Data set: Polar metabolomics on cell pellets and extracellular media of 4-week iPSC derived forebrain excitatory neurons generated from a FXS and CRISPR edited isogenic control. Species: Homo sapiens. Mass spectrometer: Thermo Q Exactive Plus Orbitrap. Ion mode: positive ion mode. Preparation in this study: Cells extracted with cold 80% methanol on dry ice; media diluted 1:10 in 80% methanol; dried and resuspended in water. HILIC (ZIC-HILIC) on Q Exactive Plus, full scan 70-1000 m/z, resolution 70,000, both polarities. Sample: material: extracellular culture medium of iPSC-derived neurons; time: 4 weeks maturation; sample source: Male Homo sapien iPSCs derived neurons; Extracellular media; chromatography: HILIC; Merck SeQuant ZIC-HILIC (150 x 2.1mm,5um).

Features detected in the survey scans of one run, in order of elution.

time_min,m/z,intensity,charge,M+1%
9.17,195.088,5.5e4,-,-
9.20,87.092,7.8e5,-,-
9.20,345.091,2.9e5,-,-
9.20,367.072,8.9e4,-,-
9.20,128.144,6.6e4,-,-
9.20,610.184,6.2e4,-,-
9.20,581.130,5.8e4,-,-
9.20,141.077,5.3e4,-,-
9.20,176.093,5.1e4,-,-
9.20,191.180,5.0e4,-,-
9.20,286.958,4.2e4,-,-
9.20,114.094,3.4e4,-,-
9.22,192.033,3.5e5,-,-
9.22,156.090,9.8e4,-,-
9.22,212.106,4.1e4,-,-
9.25,388.181,1.0e5,-,-
9.25,170.081,5.6e4,-,-
9.25,164.107,5.4e4,-,-
9.25,110.097,5.2e4,-,-
9.25,234.054,4.2e4,-,-
9.27,263.013,3.2e5,-,-
9.27,280.040,3.0e5,-,-
9.27,284.995,1.3e5,-,-
9.27,235.092,9.9e4,-,-
9.27,214.082,8.5e4,-,-
9.27,137.107,7.7e4,-,-
9.27,208.170,5.7e4,-,-
9.27,293.009,4.7e4,-,-
9.27,299.072,4.7e4,-,-
9.27,134.081,4.2e4,-,-
9.29,249.045,4.0e5,-,-
9.29,156.057,7.4e4,-,-
9.29,258.046,6.8e4,-,-
9.29,143.118,5.8e4,-,-
9.29,474.070,5.7e4,-,-
9.29,197.129,5.6e4,-,-
9.29,189.113,5.2e4,-,-
9.29,158.093,5.1e4,-,-
9.32,271.027,9.5e4,-,-
9.32,436.342,7.5e4,-,-
9.32,274.023,6.9e4,-,-
9.32,308.098,6.1e4,-,-
9.32,687.035,5.7e4,-,-
9.32,212.085,5.7e4,-,-
9.32,166.123,5.1e4,-,-
9.32,289.151,4.5e4,-,-
9.34,455.038,6.7e5,1,16
9.34,332.109,5.7e5,1,15
9.34,865.091,8.7e4,-,-
9.34,351.041,8.1e4,-,-
9.34,218.103,6.8e4,-,-
9.34,200.128,6.8e4,-,-
9.34,238.180,4.7e4,-,-
9.34,154.134,4.0e4,-,-
9.37,260.072,1.5e5,-,-
9.37,170.096,8.1e4,-,-
9.37,214.099,7.8e4,-,-
9.37,241.985,7.8e4,-,-
9.37,236.164,7.0e4,-,-
9.37,205.035,6.9e4,-,-
9.37,650.070,6.2e4,-,-
9.37,177.113,6.2e4,-,-
9.37,71.069,5.2e4,-,-
9.37,76.040,5.1e4,-,-
9.37,113.091,5.0e4,-,-
9.37,126.078,4.4e4,-,-
9.39,411.062,5.2e5,1,24
9.39,254.988,4.4e5,-,-
9.39,142.026,3.9e5,-,-
9.39,402.015,1.2e5,-,-
9.39,198.025,9.9e4,-,-
9.39,201.160,6.1e4,-,-
9.39,173.092,6.1e4,-,-
9.39,220.004,6.0e4,-,-
9.39,105.070,5.1e4,-,-
9.39,420.965,4.6e4,-,-
9.39,192.138,4.4e4,-,-
9.41,73.077,7.1e5,-,-
9.41,427.039,2.8e5,-,-
9.41,164.008,2.4e5,-,-
9.41,185.990,1.9e5,-,-
9.41,671.063,1.7e5,-,-
9.41,156.063,9.6e4,-,-
9.41,221.003,7.9e4,-,-
9.41,315.050,7.2e4,-,-
9.41,162.103,5.9e4,-,-
9.41,428.021,4.9e4,-,-
9.41,160.181,4.6e4,-,-
9.41,149.096,4.4e4,-,-
9.41,174.149,4.4e4,-,-
9.44,96.081,8.0e5,-,-
9.44,433.044,4.1e5,1,30
9.44,449.021,2.0e5,-,-
9.44,471.013,1.8e5,-,-
9.44,217.032,1.2e5,-,-
9.44,165.051,9.7e4,-,-
9.44,665.045,8.3e4,-,-
9.44,156.094,5.9e4,-,-
9.44,261.121,4.2e4,-,-
9.46,97.076,6.4e5,1,8
